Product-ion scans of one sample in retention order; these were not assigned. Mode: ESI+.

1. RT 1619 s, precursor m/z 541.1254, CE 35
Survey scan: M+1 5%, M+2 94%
DOMINANT:
336.028	411.021
MAJOR:
337.033	412.054
MINOR:
308.034	522.166	523.167
TRACE:
231.088	233.020	308.971	319.075	320.092	465.135

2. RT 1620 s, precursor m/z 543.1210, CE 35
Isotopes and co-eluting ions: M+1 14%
DOMINANT:
338.053	413.018
MINOR:
310.102	339.060	414.055	524.115
TRACE:
233.121	311.134	321.094	336.038	467.148	525.197

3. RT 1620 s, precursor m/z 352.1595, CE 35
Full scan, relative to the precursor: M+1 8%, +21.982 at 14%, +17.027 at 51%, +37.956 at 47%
DOMINANT:
190.076
MAJOR:
334.225
MINOR:
277.280	287.732	306.215	335.213	342.709
TRACE:
144.090	159.011	171.983	215.851	220.277	249.212	262.103	290.108	307.844	309.766	316.372

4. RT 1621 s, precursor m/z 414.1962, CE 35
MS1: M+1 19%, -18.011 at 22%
DOMINANT:
252.133	396.269
MAJOR:
198.977	217.036
MINOR:
136.041	181.135	189.037	229.181	234.080	265.054	277.970	294.694	334.047	360.003	361.237	368.135	369.204	378.731

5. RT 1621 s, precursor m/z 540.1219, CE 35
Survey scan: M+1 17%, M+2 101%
DOMINANT:
335.997	411.051
MINOR:
308.059	522.181
TRACE:
231.145	233.115	319.089	334.054	409.063	464.996

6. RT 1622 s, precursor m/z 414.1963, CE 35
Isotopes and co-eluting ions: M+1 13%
DOMINANT:
199.017	216.874	252.185	396.186
MAJOR:
246.796	258.726	294.805	397.042
MINOR:
228.890	233.974	273.171	309.126	325.153	339.107	367.759	378.778	386.098	403.440

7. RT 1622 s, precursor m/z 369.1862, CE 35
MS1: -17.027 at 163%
DOMINANT:
189.014	325.148	326.819	351.315
MAJOR:
237.055	254.133
MINOR:
121.001	138.074	195.224	203.114	206.034	221.782	229.242	240.207	281.230	304.981	328.341	352.009

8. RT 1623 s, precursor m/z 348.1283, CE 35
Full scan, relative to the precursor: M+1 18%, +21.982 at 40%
DOMINANT:
168.928
MAJOR:
150.888
MINOR:
123.027	180.068	186.017	330.165
TRACE:
215.119	235.081	277.051	289.239	294.963	331.013	339.231

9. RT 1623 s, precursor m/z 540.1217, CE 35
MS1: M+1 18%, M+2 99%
DOMINANT:
335.997	410.940
MINOR:
308.124	522.130
TRACE:
231.133	233.054	319.173	334.130	465.039

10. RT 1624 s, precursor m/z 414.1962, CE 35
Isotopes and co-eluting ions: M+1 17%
DOMINANT:
216.934	252.142	396.137
MAJOR:
198.909	234.145	294.983	378.753
MINOR:
153.107	163.129	215.911	226.090	228.946	265.008	270.942	325.210	339.380	371.984	397.122

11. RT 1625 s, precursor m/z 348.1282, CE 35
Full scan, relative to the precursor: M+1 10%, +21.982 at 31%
DOMINANT:
169.014
MAJOR:
151.084
MINOR:
122.984	180.033	185.950	330.198	330.830
TRACE:
215.078	216.017	235.106	276.852	295.145	312.317	338.993

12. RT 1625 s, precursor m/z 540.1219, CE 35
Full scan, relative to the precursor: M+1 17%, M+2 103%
DOMINANT:
335.942	411.041
MINOR:
307.982	522.173
TRACE:
231.150	233.109	319.111	334.047	379.273	409.020

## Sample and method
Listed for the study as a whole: Petroselinum crispum, blank sample
Instrument: LTQ-FT (Thermo Fisher Scientific)
Sample: organism: Petroselinum crispum; tissue: shoot; cultivar: Paramount; treatment: greenhouse grown, 34S labeled
Project: LC-MS analysis of parsley
